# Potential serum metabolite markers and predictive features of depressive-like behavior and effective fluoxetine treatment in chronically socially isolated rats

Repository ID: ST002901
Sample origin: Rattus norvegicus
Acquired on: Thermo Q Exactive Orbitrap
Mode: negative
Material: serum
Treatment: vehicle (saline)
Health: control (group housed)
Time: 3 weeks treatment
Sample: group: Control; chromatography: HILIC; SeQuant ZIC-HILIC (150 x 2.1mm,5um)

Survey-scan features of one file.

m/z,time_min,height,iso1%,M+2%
128.9992,10.77,7.8e4,-,-
128.9503,10.77,6.7e4,-,-
454.7756,10.77,5.7e4,-,-
592.7930,10.77,5.5e4,-,-
288.8508,10.77,4.7e4,-,-
676.7543,10.77,4.7e4,-,-
456.7736,10.77,4.5e4,-,-
426.8677,10.77,4.0e4,-,-
84.9696,10.77,3.5e4,-,-
187.0021,10.77,3.4e4,-,-
202.8928,10.77,2.7e4,-,-
83.9616,10.77,2.6e4,-,-
302.9522,10.77,2.3e4,-,-
134.0008,10.77,2.0e4,-,-
143.0723,10.77,2.0e4,-,-
127.0413,10.77,1.3e4,-,-
636.7246,10.82,5.6e5,-,-
720.6862,10.82,5.1e5,-,-
759.6697,10.82,4.6e5,-,-
468.8010,10.82,4.6e5,-,-
884.6124,10.82,4.2e5,-,-
384.8392,10.82,3.5e5,-,-
758.6713,10.82,3.4e5,-,-
804.6481,10.82,3.2e5,-,-
300.8781,10.82,2.3e5,-,-
675.7088,10.82,1.9e5,-,-
340.9084,10.82,1.4e5,-,-
364.8694,10.82,1.3e5,-,-
286.8532,10.82,1.0e5,-,-
448.8311,10.82,9.9e4,-,-
508.8310,10.82,9.6e4,-,-
120.9291,10.82,8.9e4,-,-
532.7923,10.82,8.8e4,-,-
616.7542,10.82,8.5e4,-,-
142.9765,10.82,7.8e4,-,-
700.7161,10.82,7.6e4,-,-
370.8146,10.82,6.2e4,-,-
540.7353,10.82,5.4e4,-,-
132.9631,10.82,5.1e4,-,-
170.9711,10.82,5.0e4,-,-
538.7373,10.82,4.8e4,-,-
534.7905,10.82,4.3e4,-,-
386.9142,10.82,4.1e4,-,-
450.8290,10.82,4.0e4,-,-
216.9176,10.82,3.2e4,-,-
554.8362,10.82,3.1e4,-,-
706.6613,10.82,2.9e4,-,-
618.7532,10.82,2.8e4,-,-
342.9065,10.82,2.2e4,-,-
112.0530,10.82,1.5e4,-,-
159.0785,10.88,8.1e4,-,-
196.9475,10.88,8.0e4,-,-
366.8678,10.88,4.4e4,-,-
132.0677,10.93,1.3e5,-,-
89.0343,10.93,4.6e4,-,-
697.3112,10.99,1.3e5,-,-
269.0876,11.04,3.8e5,-,-
157.0127,11.04,1.8e5,-,-
190.9292,11.04,1.4e5,-,-
132.8691,11.04,9.9e4,-,-
290.0880,11.04,7.3e4,-,-
203.0179,11.04,6.7e4,-,-
155.8752,11.04,5.7e4,-,-
192.9294,11.04,4.1e4,-,-
273.1456,11.04,2.9e4,-,-
174.9569,11.04,2.9e4,-,-
243.9681,11.10,2.9e5,-,-
186.0891,11.10,2.8e5,-,-
196.0733,11.10,1.0e5,-,-
66.0097,11.10,9.4e4,-,-
315.0933,11.10,8.8e4,-,-
89.0298,11.10,6.7e4,-,-
96.0100,11.10,6.4e4,-,-
134.8663,11.10,5.3e4,-,-
98.9500,11.10,4.1e4,-,-
89.0354,11.10,3.3e4,-,-
207.9692,11.15,3.4e5,-,-
86.0002,11.15,2.7e5,-,-
221.0127,11.15,1.1e5,-,-
171.9479,11.15,1.1e5,-,-
289.9734,11.15,8.8e4,-,-
127.0161,11.15,5.7e4,-,-
145.0629,11.15,5.2e4,-,-
150.9989,11.15,5.0e4,-,-
173.9633,11.15,4.9e4,-,-
122.0008,11.15,2.2e4,-,-
159.0786,11.20,1.3e5,-,-
74.0249,11.20,9.9e4,-,-
99.9268,11.20,7.6e4,-,-
175.0257,11.20,5.9e4,-,-
155.9531,11.20,4.0e4,-,-
138.0208,11.20,3.9e4,-,-
135.9720,11.20,3.5e4,-,-
120.9025,11.20,3.1e4,-,-
236.0213,11.20,3.1e4,-,-
94.9728,11.20,2.6e4,-,-
80.9172,11.20,2.0e4,-,-
100.9471,11.20,1.9e4,-,-
231.9319,11.26,5.5e5,-,-
133.0154,11.26,5.2e5,-,-
